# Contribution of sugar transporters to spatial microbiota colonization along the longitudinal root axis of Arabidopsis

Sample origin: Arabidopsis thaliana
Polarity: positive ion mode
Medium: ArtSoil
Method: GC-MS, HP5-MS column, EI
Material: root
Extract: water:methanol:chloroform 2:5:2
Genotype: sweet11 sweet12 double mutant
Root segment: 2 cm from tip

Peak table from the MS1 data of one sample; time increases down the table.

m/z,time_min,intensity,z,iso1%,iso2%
173.0,13.56,4.3e3,-,-,-
172.0,13.56,4.1e3,-,-,-
112.0,13.56,3.6e3,-,-,-
144.1,13.56,3.1e3,-,-,-
211.0,13.56,3.0e3,-,-,-
61.0,13.56,2.8e3,-,-,-
174.0,13.56,2.5e3,-,-,-
98.0,13.56,2.4e3,-,-,-
202.0,13.56,2.1e3,-,-,-
303.1,13.56,2.1e3,-,-,-
213.0,13.56,2.0e3,-,-,-
167.0,13.56,2.0e3,-,-,-
153.0,13.56,2.0e3,-,-,-
329.1,13.56,1.9e3,1,32,-
89.0,13.56,1.9e3,-,-,-
118.0,13.56,1.8e3,-,-,-
183.0,13.56,1.7e3,-,-,-
214.0,13.56,1.7e3,-,-,-
200.0,13.56,1.7e3,-,-,-
160.0,13.56,1.5e3,-,-,-
301.1,13.56,1.1e4,-,-,-
216.1,13.56,6.5e3,-,-,-
291.1,13.56,5.3e3,-,-,-
154.1,13.56,4.7e3,-,-,-
302.1,13.56,4.3e3,-,-,-
86.0,13.56,2.3e3,-,-,-
212.0,13.56,1.4e3,-,-,-
258.1,13.57,5.1e3,-,-,-
141.0,13.57,2.3e3,-,-,-
90.0,13.57,1.5e3,-,-,-
241.0,13.57,1.4e3,-,-,-
129.0,13.57,1.2e4,-,-,-
231.1,13.57,4.6e3,-,-,-
221.1,13.57,4.5e3,1,26,-
113.1,13.57,4.3e3,-,-,-
170.0,13.57,1.8e3,-,-,-
169.0,13.57,6.6e3,-,-,-
243.1,13.57,5.3e3,-,-,-
345.1,13.57,4.0e3,-,-,-
317.1,13.57,2.8e3,-,-,-
271.0,13.57,2.2e3,-,-,-
81.0,13.57,1.9e3,-,-,-
306.1,13.58,6.3e3,-,-,-
143.0,13.58,5.7e3,-,-,-
307.1,13.58,3.3e3,1,23,-
163.0,13.58,3.0e3,-,-,-
318.1,13.58,2.9e3,-,-,-
215.0,13.58,2.4e3,-,-,-
135.0,13.58,2.4e3,-,-,-
150.0,13.58,2.3e3,-,-,-
319.1,13.58,2.2e3,1,31,17
177.0,13.58,2.0e3,-,-,-
151.0,13.58,1.7e3,-,-,-
270.0,13.58,1.7e3,-,-,-
175.0,13.58,1.6e3,-,-,-
435.2,13.58,1.4e3,-,-,-
118.9,13.58,2.8e3,-,-,-
195.0,13.58,1.5e3,-,-,-
239.0,13.58,1.5e3,-,-,-
331.1,13.58,7.7e3,1,36,-
346.1,13.59,4.3e3,-,-,-
309.1,13.59,2.4e3,-,-,-
269.0,13.59,2.2e3,-,-,-
292.1,13.62,1.2e4,1,29,16
333.1,13.62,2.8e3,1,35,-
247.1,13.64,3.7e3,1,25,-
71.0,13.66,1.5e3,-,-,-
146.1,13.68,2.3e3,-,-,-
183.0,13.68,2.9e3,-,-,-
81.0,13.68,2.6e3,-,-,-
110.0,13.68,2.1e3,-,-,-
109.1,13.68,1.8e3,-,-,-
99.0,13.68,1.5e3,-,-,-
117.0,13.68,1.1e4,-,-,-
217.1,13.68,9.3e3,-,-,-
140.1,13.68,4.4e3,-,-,-
83.1,13.68,3.8e3,-,-,-
153.0,13.68,3.4e3,-,-,-
67.0,13.68,3.0e3,-,-,-
193.0,13.68,2.7e3,-,-,-
93.0,13.68,2.4e3,-,-,-
273.1,13.68,2.3e3,-,-,-
214.1,13.68,2.3e3,-,-,-
145.0,13.68,2.1e3,-,-,-
118.0,13.68,2.1e3,-,-,-
91.0,13.68,2.0e3,-,-,-
178.0,13.68,2.0e3,-,-,-
125.0,13.68,1.9e3,-,-,-
257.0,13.68,1.8e3,-,-,-
206.0,13.68,1.7e3,-,-,-
225.0,13.68,1.6e3,-,-,-
96.0,13.68,1.5e3,-,-,-
251.0,13.69,1.0e4,-,-,-
103.0,13.69,1.0e4,-,-,-
129.0,13.69,9.6e3,-,-,-
152.0,13.69,8.9e3,-,-,-
204.1,13.69,8.8e3,-,-,-
104.0,13.69,4.4e3,-,-,-
135.0,13.69,3.9e3,-,-,-
97.0,13.69,3.8e3,-,-,-
199.1,13.69,3.6e3,-,-,-
107.0,13.69,3.5e3,-,-,-
111.1,13.69,3.5e3,1,16,-
310.1,13.69,3.5e3,1,34,-
252.0,13.69,3.3e3,-,-,-
205.0,13.69,2.9e3,-,-,-
116.0,13.69,2.8e3,-,-,-
218.1,13.69,2.6e3,-,-,-
188.0,13.69,2.5e3,-,-,-
124.0,13.69,2.4e3,-,-,-
143.0,13.69,2.1e3,-,-,-
189.0,13.69,2.0e3,-,-,-
123.0,13.69,1.6e3,-,-,-
219.0,13.69,1.6e3,-,-,-
200.1,13.69,1.6e3,-,-,-
243.1,13.69,1.5e3,-,-,-
141.0,13.69,1.4e3,-,-,-
185.0,13.69,2.6e3,-,-,-
177.0,13.69,1.4e3,-,-,-
312.1,13.70,3.8e3,1,28,-
237.0,13.70,2.5e3,-,-,-
299.0,13.70,2.4e3,-,-,-
209.0,13.70,2.3e3,-,-,-
194.0,13.70,1.9e3,-,-,-
229.0,13.71,1.4e3,-,-,-
211.0,13.72,1.7e3,-,-,-
314.1,13.73,7.7e3,1,24,14
239.0,13.73,2.5e3,-,-,-
146.0,13.73,1.5e3,-,-,-
329.1,13.73,1.5e3,1,31,-
174.0,13.74,1.7e3,-,-,-
293.1,13.74,2.0e3,-,-,-
292.1,13.75,5.5e3,-,-,-
205.0,13.75,1.7e3,-,-,-
307.1,13.75,1.4e3,-,-,-
92.1,13.82,3.1e3,-,-,-
94.0,13.82,1.0e4,-,-,-
65.0,13.82,8.8e3,-,-,-
66.0,13.82,4.5e3,-,-,-
63.0,13.82,2.1e3,-,-,-
95.0,13.82,1.6e3,-,-,-
107.0,13.83,6.9e3,-,-,-
103.0,13.83,6.4e3,-,-,-
119.0,13.83,5.8e3,-,-,-
63.9,13.83,1.7e3,-,-,-
115.0,13.83,2.5e3,-,-,-
156.0,13.84,1.6e3,-,-,-
116.0,13.84,1.7e3,-,-,-
334.2,13.84,1.1e4,1,35,17
244.1,13.84,5.5e3,-,-,-
258.1,13.84,3.3e3,1,28,17
172.0,13.84,2.6e3,-,-,-
218.0,13.84,1.8e3,-,-,-
128.0,13.85,6.0e3,-,-,-
392.2,13.85,3.8e3,1,29,15
245.1,13.85,1.8e3,-,-,-
302.1,13.85,2.5e3,-,-,-
276.1,13.85,1.5e3,1,31,21
350.1,13.86,1.9e3,1,33,12
372.2,13.87,1.6e3,1,38,18
206.0,13.88,2.2e3,-,-,-
205.0,13.89,7.0e3,-,-,-
87.0,13.89,2.8e3,-,-,-
163.0,13.89,2.2e3,-,-,-
85.0,13.89,1.8e3,-,-,-
96.0,13.89,1.8e3,-,-,-
327.0,13.89,1.3e4,1,31,20
415.0,13.89,9.9e3,1,43,30
133.0,13.89,8.4e3,-,-,-
191.0,13.89,7.4e3,-,-,-
489.1,13.89,6.4e3,1,49,-
339.0,13.89,5.9e3,1,30,-
477.0,13.89,5.9e3,1,41,15
461.0,13.89,5.6e3,1,38,16
117.0,13.89,5.5e3,-,-,-
249.0,13.89,5.2e3,1,27,-
279.0,13.89,5.0e3,-,-,-
145.0,13.89,4.9e3,-,-,-
193.0,13.89,4.3e3,-,-,-
251.0,13.89,4.1e3,1,27,-
387.0,13.89,2.9e3,1,39,24
189.0,13.89,2.6e3,-,-,-
445.0,13.89,2.5e3,-,-,-
310.9,13.89,2.3e3,1,33,-
473.0,13.89,2.2e3,-,-,-
265.0,13.89,8.4e3,1,28,-
413.1,13.89,6.1e3,-,-,-
384.9,13.89,6.1e3,1,35,-
399.0,13.89,4.3e3,1,44,-
414.0,13.89,3.0e3,-,-,-
383.0,13.89,2.4e3,1,39,-
491.1,13.89,2.4e3,-,-,-
280.0,13.89,2.0e3,-,-,-
132.0,13.89,2.0e3,-,-,-
323.0,13.89,1.9e3,-,-,-
192.0,13.89,1.9e3,-,-,-
563.1,13.89,1.6e3,1,46,-
176.9,13.89,1.6e3,-,-,-
396.9,13.89,1.6e3,1,33,-
474.0,13.89,1.5e3,-,-,-
